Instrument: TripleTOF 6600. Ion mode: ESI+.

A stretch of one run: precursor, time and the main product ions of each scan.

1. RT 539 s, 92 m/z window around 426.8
vs (>50%): 318.7872,363.7887,404.7856,441.8032,445.1163,445.7908,449.7803
s (20-50%): 208.9501,367.8007,371.7925,372.7931,375.7935,376.8075,385.8017,393.2931,399.3433,413.8066,420.7802,428.8849,430.8827,442.7947,446.8012

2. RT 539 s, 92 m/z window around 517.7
vs (>50%): 441.7979,445.7918
s (20-50%): 371.7908,442.7959,443.7965,446.7895,449.7869,459.8124
m (5-20%): 367.7932,372.7897,404.7888,413.8011,439.8032,444.8032,447.7901,450.7858,453.7762,463.8011,467.7949,482.8203,486.8193,500.8416

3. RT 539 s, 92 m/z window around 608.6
vs (>50%): 355.0646,441.7943,442.7963,482.6987,500.7381,634.8624,642.8455
s (20-50%): 120.0798,283.1466,418.7365,459.7273,467.6947,490.7369,499.7430,523.6287,527.7426,540.8267,553.6777,554.7108,603.6136,623.3328,635.3592

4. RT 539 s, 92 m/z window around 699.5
vs (>50%): 475.1761
s (20-50%): 120.0802,187.1389,261.1561,429.1766,430.1810,559.7216,962.9691,1025.4364
m (5-20%): 245.1836,476.1812,565.6723,602.6525,618.6885,681.3364,767.3668,895.4512,909.4462,961.9879,962.4746,1126.4905,1127.5040

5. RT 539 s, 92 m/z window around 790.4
vs (>50%): 480.2701,600.6321,623.6046,655.5950,657.6613,661.6054,666.6868,693.6238,702.6011,704.5862,713.5945,715.6725,717.5391,727.5893,730.5616,755.4444,763.3300,765.3470,878.3423,949.4332,999.4011,1175.5919

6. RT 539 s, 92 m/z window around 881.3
vs (>50%): 782.5670,927.6478,928.6586
s (20-50%): 129.0988,544.2129,645.7909,696.3230,722.6411,724.6176,726.5684,734.3893,734.8510,752.5347,758.5186,765.4739,779.5383,781.5144,795.5933,888.4749,1070.5453,1153.5510,1175.4860

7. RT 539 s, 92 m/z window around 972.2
vs (>50%): 129.0988,201.1226,205.0959,280.1628,292.1218,472.2672,730.4017,749.4907,797.6210,817.5092,835.3984,891.4297,905.6594,906.3487,906.6915,936.4527,940.4753,956.4603,980.4277,992.5305,1035.7542,1079.5591

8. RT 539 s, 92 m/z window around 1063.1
vs (>50%): 654.2927,745.5552,767.3507,768.5119,777.3516,786.4775,796.4848,819.5671,820.5616,835.3822,837.4297,850.5229,851.3870,860.5342,864.5143,866.4872,893.4278,906.5558,929.5132,951.4926,956.4246,1028.4863

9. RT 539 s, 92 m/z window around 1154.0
vs (>50%): 870.4811,873.4462,893.4932,899.3438,918.5455,956.4608,959.3774,959.4666,969.4802,970.4405,981.4852,992.4605,1006.4860,1030.5044,1061.5420,1155.5204
s (20-50%): 201.1191,703.2162,853.4300,862.4489,1020.3974,1155.5696

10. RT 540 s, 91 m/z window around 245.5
vs (>50%): 182.9589,223.0609,269.9574,271.9544
s (20-50%): 141.9573,149.0207,205.0842,214.9150,217.1030,223.9881,230.8860,246.8591,273.9515,279.1565,281.0515
m (5-20%): 137.9609,190.9365,207.0278,208.9377,239.0861,258.8827,267.0627

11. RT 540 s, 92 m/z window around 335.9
vs (>50%): 281.0490,297.0800
s (20-50%): 282.0497,299.0671,301.1389
m (5-20%): 214.9119,246.8589,258.8596,272.8759,277.8597,283.0471,298.0791,300.8697,302.1423,308.0843,313.9037,355.0645,371.0986
w (<5%): 254.8632,300.8912,341.9011,371.3067

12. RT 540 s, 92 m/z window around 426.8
vs (>50%): 371.7908,404.7923,413.8047,432.8833,441.7984,445.7944,449.7907
s (20-50%): 318.7840,341.0165,363.7869,367.8015,369.7988,392.8114,393.3004,400.7966,430.8858,434.8772,443.7917,445.1128,446.7937,451.7975,453.7849

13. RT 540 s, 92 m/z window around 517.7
vs (>50%): 441.7996,445.7926
s (20-50%): 371.8001,442.7987,443.8006,446.7937,449.7874
m (5-20%): 359.7899,372.7971,404.7939,413.7996,414.8061,439.8041,446.8186,447.7888,447.8114,450.7904,459.8140,463.8065,482.8284,486.8207,500.8327

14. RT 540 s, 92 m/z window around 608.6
vs (>50%): 120.0788,355.0687,441.8133,442.7957,443.7245,445.8080,480.7022,506.7115,581.7726,634.8560,635.3679,635.8559,1037.5165
s (20-50%): 442.6708,491.6924,520.7038,521.7615,554.6230,589.7804,607.2625,611.1795,871.4485

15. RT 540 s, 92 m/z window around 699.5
vs (>50%): 475.1777,475.1963,912.3671
s (20-50%): 187.1395,215.1379,233.1621,429.1779,476.1794,589.6525,698.3961,748.8914,826.4597,844.4911,969.9721,1126.4938,1126.5420,1127.5060
m (5-20%): 120.0852,568.3267,595.6448,633.5446,829.3948

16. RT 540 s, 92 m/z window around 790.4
vs (>50%): 292.1316,558.6754,624.5551,638.0638,643.6865,649.2694,651.7990,670.6595,679.5820,689.0395,691.6185,705.5499,754.4386,758.3578,766.3462,782.3055,826.4439,829.3566,893.4124,1020.4370,1079.4688,1131.5463

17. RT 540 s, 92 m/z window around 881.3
vs (>50%): 927.6538
s (20-50%): 136.0741,656.5663,683.6108,711.6635,718.2387,722.4166,733.6486,745.5739,746.5681,754.4606,767.3529,771.4295,780.3604,784.3029,795.4346,800.2880,878.4404,928.6653,1015.5252,1043.4789,1123.4791

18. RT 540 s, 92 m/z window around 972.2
vs (>50%): 136.0772,187.1464,205.0944,227.0961,280.1581,292.1249,324.1531,472.2712,730.4178,737.5933,782.3271,787.4194,787.6059,810.3405,819.5440,847.3907,915.5364,917.8680,918.3574,1015.5503,1040.1743,1118.5815

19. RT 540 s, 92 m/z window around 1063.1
vs (>50%): 707.3690,847.4304,875.4434,950.9885,951.9894,974.4824,1024.5258
s (20-50%): 136.0750,699.8602,743.4616,814.4280,835.5896,853.5549,879.4163,895.4394,941.3818,946.4883,951.4583,955.6072,974.5833,1036.5585,1197.5834

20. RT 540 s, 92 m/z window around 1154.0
vs (>50%): 120.0787,328.1608,832.5227,855.4584,887.6147,972.4778,1045.6167,1056.4299,1128.5442
s (20-50%): 136.0756,201.1199,835.4164,870.4115,888.5032,915.5166,932.4515,1011.3659,1027.3372,1032.5112,1085.5171,1105.2618,1119.5780

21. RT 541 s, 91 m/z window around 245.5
vs (>50%): 182.9585,223.0598,223.9848,269.9546,271.9532
s (20-50%): 137.9617,141.9572,149.0211,190.9350,205.0830,207.0284,208.9408,214.9140,217.1042,230.8848,239.0856,246.8595,267.0598,279.1557,281.0465
m (5-20%): 236.8322,258.8838

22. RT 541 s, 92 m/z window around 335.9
vs (>50%): 281.0467,297.0793
s (20-50%): 282.0460,299.0682,301.1356
m (5-20%): 246.8576,258.8603,272.8747,283.0477,298.0800,300.0661,300.8811,302.1410,308.0825,313.9034,355.0648,371.0999,371.3167,372.0959
w (<5%): 254.8617,354.9299,360.8899

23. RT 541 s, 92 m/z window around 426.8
vs (>50%): 371.7902,404.7944,441.8032,445.7868,449.7940
s (20-50%): 318.7878,320.9167,363.7960,367.7971,385.8003,392.8173,403.7702,413.7998,428.8894,429.0804,442.7921,443.7963,445.1183,446.7955,452.8751,453.7881,467.7972

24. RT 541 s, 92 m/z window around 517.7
vs (>50%): 441.7983,445.7914
s (20-50%): 371.7912,442.8019,443.7946,449.7845
m (5-20%): 367.7952,372.7954,404.7847,413.8035,439.7975,444.7989,446.7908,446.8106,447.7935,450.7839,459.8049,463.8003,464.8037,467.8046,482.8264,486.8165

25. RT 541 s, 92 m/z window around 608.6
vs (>50%): 120.0792,262.0799,355.0602,484.7304,487.7686,523.2244,527.7358,616.2224,634.8508,788.8535,1037.5339
s (20-50%): 188.0663,442.7978,444.7421,509.7396,519.7542,533.6809,541.6445,556.7076,563.6803,633.2958,788.3467

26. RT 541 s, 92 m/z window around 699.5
vs (>50%): 475.1763
s (20-50%): 476.1815,599.6776
m (5-20%): 120.0794,187.1387,233.1630,316.1816,429.1665,559.6607,559.6961,560.6089,568.6242,585.3069,597.6862,603.2233,675.3646,678.7956,768.3632,844.4682,912.3828,1025.4624,1126.5033

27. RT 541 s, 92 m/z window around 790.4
vs (>50%): 292.1263,487.2397,572.6264,613.2398,619.6818,634.5768,639.6638,664.5413,681.6382,755.4570,758.3627,810.3326,956.4774,1062.4462,1140.5652
s (20-50%): 243.1098,551.2230,593.6807,677.5836,860.3872,867.4086,1098.6063

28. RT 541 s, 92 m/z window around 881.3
vs (>50%): 292.1277,355.1440,670.4507,686.3184,693.6028,694.6021,733.4576,749.3507,755.6506,780.3712,784.2947,785.3017,805.4587,808.4530,835.8808,854.5148,862.4002,901.4599,919.4871,928.6607,1093.4757,1179.5186

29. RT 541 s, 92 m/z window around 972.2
vs (>50%): 120.0782,188.0694,472.2748,775.4620,786.4645,804.3542,832.4161,841.5056,841.5380,843.4437,848.5054,877.4366,890.4994,905.6530,980.4929,1015.5002,1027.5023,1117.5425,1154.5166
s (20-50%): 136.0765,740.6120,1159.5562

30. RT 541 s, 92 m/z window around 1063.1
vs (>50%): 120.0790,201.1187,522.8187,782.4373,815.4659,854.4539,863.4609,877.4220,897.3941,897.4927,906.5424,928.4326,950.4973,951.4990,1007.5273,1040.4961,1040.5316,1083.5497,1150.5089
s (20-50%): 846.3974,878.4915,954.4732

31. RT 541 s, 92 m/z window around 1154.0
vs (>50%): 120.0765,166.0826,201.1196,946.4338,995.4970
s (20-50%): 129.1003,136.0742,357.1926,466.1938,583.3190,684.3745,844.6659,850.4410,869.5648,880.6364,888.4512,902.4159,979.4231,1008.4108,1018.4298,1084.5358,1133.5029

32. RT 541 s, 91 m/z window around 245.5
vs (>50%): 149.0196,182.9596,223.0610,223.9849,246.8588,269.9547,271.9520
s (20-50%): 137.9604,141.9558,205.0832,207.0284,214.9158,217.1046,230.8875,239.0861,258.8856,267.0591,279.1570,281.0506
m (5-20%): 208.9400,273.1633,273.9541

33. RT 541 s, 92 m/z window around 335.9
vs (>50%): 281.0479,297.0793
s (20-50%): 282.0480,298.0803,299.0659,301.1378
m (5-20%): 246.8608,258.8605,272.8740,279.8595,283.0470,287.8820,300.0652,300.8831,301.8775,302.1414,308.0849,313.8998,314.9070,341.8998,355.0602,371.0967

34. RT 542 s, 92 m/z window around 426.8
vs (>50%): 413.8086,441.7957,449.7853
s (20-50%): 371.7989,399.3479,401.1856,402.2563,404.7950,410.8172,421.3262,425.2180,429.0815,430.8904,439.8027,441.8153,442.7955,445.1158,445.7856,446.7975,450.7840,453.7785,459.8137

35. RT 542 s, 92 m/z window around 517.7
vs (>50%): 441.7974,445.7908
s (20-50%): 442.8002,443.7947,449.7903
m (5-20%): 359.7916,371.7911,404.7849,413.8048,439.8037,440.8013,446.7899,446.8196,447.7950,450.7930,453.7814,459.8128,460.8122,463.7991,482.8255,483.8240,486.8154

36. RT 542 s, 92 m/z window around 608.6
vs (>50%): 120.0764,262.0816,355.1386,441.7983,442.7986,488.7615,493.6783,497.7461,498.6697,512.7299,518.8057,523.6793,539.7056,767.3500,788.3661
s (20-50%): 187.1418,355.0676,501.6427,513.7109,520.7021,523.2166,552.6942

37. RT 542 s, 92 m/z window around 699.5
vs (>50%): 187.1397,475.1745
s (20-50%): 120.0798,429.1693,476.1785,493.1844,552.6397,564.6809,568.3325,592.1435,598.6559,599.6410,601.7776,624.6609,627.5917,632.5993,662.2529,844.4756,913.4590,959.4445,1097.5795,1199.5438

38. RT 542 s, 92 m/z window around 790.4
vs (>50%): 120.0750,129.0990,243.1054,557.8053,585.6404,600.6766,626.6445,641.6830,662.6415,686.6263,688.6409,703.5858,715.7462,732.5961,734.7491,755.4243,757.8409,862.4352,1040.4811,1075.4775,1108.5194,1138.1089

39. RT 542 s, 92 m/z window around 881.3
vs (>50%): 136.0741,523.2438,666.5263,737.6508,780.3806,901.4316,914.4344,928.4918,1015.5512,1123.4884
s (20-50%): 355.1358,652.7121,664.5119,678.4962,713.3645,740.6672,745.4767,756.4853,757.3091,764.4960,862.3973,976.4726

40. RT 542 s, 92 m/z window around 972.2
vs (>50%): 136.0710,187.1391,631.5806,705.6436,721.5839,747.5148,756.5924,765.5984,776.5322,792.4505,793.4801,806.4071,808.5974,828.4866,838.4524,862.1218,867.3459,886.4132,933.3948,939.9104,941.9086,1190.0171

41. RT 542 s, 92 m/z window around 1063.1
vs (>50%): 120.0785,136.0715,166.0830,201.1178,357.1770,734.4370,842.4887,844.4001,850.9364,865.4048,878.4483,879.3610,880.3627,911.5162,945.8090,950.9781,951.9996,954.6100,961.3997,1083.4751
s (20-50%): 903.5125,915.4504

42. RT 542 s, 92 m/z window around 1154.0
vs (>50%): 120.0787,166.0835,201.1192
s (20-50%): 101.0697,187.1423,217.1308,229.1135,357.1714,737.5561,843.4911,882.4559,887.5015,919.3623,957.4498,979.4407,985.4459,993.2776,1020.2226,1024.3447,1136.6429,1151.4944,1181.5396

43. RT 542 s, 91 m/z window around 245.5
vs (>50%): 149.0213,182.9587,223.0598,223.9837,246.8578,269.9572,271.9531,279.1584
s (20-50%): 137.9606,141.9558,190.9384,205.0825,207.0275,208.9435,214.9113,217.1014,230.8851,239.0880,258.8833,267.0607,273.9502,281.0485

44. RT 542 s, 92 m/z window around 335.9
vs (>50%): 281.0472,297.0774
s (20-50%): 282.0472,301.1374
m (5-20%): 246.8607,254.8620,258.8579,272.8742,279.8527,283.0456,295.8925,298.0812,299.0539,299.0713,300.8711,302.1419,308.0845,313.9011,318.8822,354.9272,355.0629,371.0943

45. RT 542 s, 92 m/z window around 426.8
vs (>50%): 371.7885,404.7946,441.7981,445.7975,449.7897
s (20-50%): 318.7873,367.8017,372.8006,389.8015,393.2924,399.3424,408.7840,413.8051,429.0853,430.8799,432.8651,437.7539,439.7521,442.7989,443.7991,446.7901,463.8030

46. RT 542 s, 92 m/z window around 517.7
vs (>50%): 441.7982,445.7916
s (20-50%): 371.7937,442.7975,443.8001,446.7944,449.7858
m (5-20%): 372.7913,404.7877,413.8056,417.7974,439.8014,444.8017,447.7882,450.7847,459.8090,460.8097,463.8011,482.8239,483.8272,486.8196,487.8200

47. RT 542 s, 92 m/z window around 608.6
vs (>50%): 136.0741,182.0779,187.1400,262.0807,507.7162,611.7834,635.3592,808.3596
s (20-50%): 345.1382,355.0659,404.7898,436.7077,483.7256,501.7144,542.7199,565.7452,571.7587,583.6564,597.2762,629.2626,643.3399,1013.4376

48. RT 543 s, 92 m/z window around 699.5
vs (>50%): 187.1420,475.1763,612.7642,616.6299,625.6865,629.5837,660.5185,829.4153,1199.5508
s (20-50%): 215.1408,441.8132,493.1904,515.6705,555.7322,577.7515,596.6714,609.6443,611.8004,619.7632,620.6586,670.3703,816.4193

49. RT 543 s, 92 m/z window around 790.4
vs (>50%): 120.0811,136.0748,166.0847,585.5646,603.6515,622.5961,641.3120,647.7585,650.5262,654.6144,655.6692,660.6376,673.8330,700.2894,701.6566,740.5077,780.4095,828.4002,829.3248,984.4840,999.4994,1040.5052

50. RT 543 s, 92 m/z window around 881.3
vs (>50%): 136.0722,345.1381,629.2541,695.5617,808.4579,826.4713,844.4644,845.4853,991.3856,991.4351,1089.5591
s (20-50%): 120.0814,371.2255,657.2308,698.4174,776.4877,780.8732,784.3137,813.3764,838.4454,1053.5541,1193.5338

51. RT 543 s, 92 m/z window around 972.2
vs (>50%): 120.0781,136.0738,187.1461,380.1986,686.2668,770.4672,776.4469,791.4946,793.6771,798.5424,816.6299,830.4413,841.5074,846.4021,848.4012,849.4064,855.5679,863.5544,937.4063,937.9337,948.8900,1015.5195

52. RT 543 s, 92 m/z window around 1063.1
vs (>50%): 120.0775,129.1003,136.0706,201.1187,229.1236,773.4241,860.3517,865.4353,870.4468,879.3956,933.3651,935.4399,1023.5574,1042.4677,1067.3865,1083.5100,1084.4672,1110.4778
s (20-50%): 760.5156,791.3444,859.5506,877.4850

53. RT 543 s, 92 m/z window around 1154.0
vs (>50%): 120.0783,166.0847,201.1201
s (20-50%): 101.0694,129.0985,167.0853,229.1150,357.1748,833.3781,893.4745,938.4370,943.4277,967.5412,993.5491,1020.3093,1020.4772,1034.3917,1053.6073,1063.5237,1199.5770
m (5-20%): 202.1247,904.4949

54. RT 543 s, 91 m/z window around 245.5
vs (>50%): 182.9590,223.0619,223.9850,269.9547,271.9523
s (20-50%): 137.9619,141.9561,149.0202,205.0818,207.0318,208.9421,214.9114,217.1051,230.8872,239.0869,246.8585,258.8844,267.0591,279.1555,281.0484
m (5-20%): 275.8829,287.8819

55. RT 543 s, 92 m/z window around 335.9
vs (>50%): 281.0480,297.0799
s (20-50%): 282.0495,301.1372
m (5-20%): 254.8625,258.8787,259.8650,272.8748,283.0473,294.8585,295.8925,298.0790,299.0536,299.0740,300.8754,302.1380,308.0860,313.8997,354.9321,355.0698,371.1000,371.3057

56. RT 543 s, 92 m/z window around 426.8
vs (>50%): 363.7934,371.7938,445.7900,449.7877
s (20-50%): 187.1392,205.0946,215.1379,292.1266,353.7607,369.8008,404.7841,404.8066,421.3262,430.8742,440.2498,441.7878,441.8072,443.7999,450.7858,453.7867,484.3069,485.3264

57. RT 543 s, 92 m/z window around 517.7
vs (>50%): 441.7977,445.7888
s (20-50%): 371.7925,442.7987,443.7958,446.7948,449.7903
m (5-20%): 367.7972,369.7936,372.7914,404.7856,439.8077,442.8183,444.7927,447.7932,459.8086,460.8053,463.7991,464.8013,482.8233,483.8218,486.8173

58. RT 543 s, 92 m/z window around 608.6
vs (>50%): 136.0735,187.1409
s (20-50%): 182.0766,215.1351,345.1429,589.2674,611.2711,698.4056,829.8430,991.3931
m (5-20%): 120.0822,165.0532,188.1417,485.7338,565.2033,567.3104,647.2817,810.3550,830.3473,830.3817,995.4106,1038.5369

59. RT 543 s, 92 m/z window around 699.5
vs (>50%): 187.1426,475.1849,476.1986,580.6598,599.6558,601.6765,637.6022,643.7026,662.2435,662.7358,662.7826,663.2442,671.2775,690.3649,1097.6167,1098.6302,1199.5514,1199.5938
s (20-50%): 581.6036,618.7468,619.2676,1097.6975

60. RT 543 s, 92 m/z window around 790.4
vs (>50%): 120.0787,166.0831
s (20-50%): 136.0723,458.1928,603.6519,647.8026,650.3178,652.5384,658.5860,680.5660,682.8009,688.3737,689.0500,726.6125,809.3853,810.3245,823.4277,841.3701,844.4714,895.4576,957.3981,1033.4763
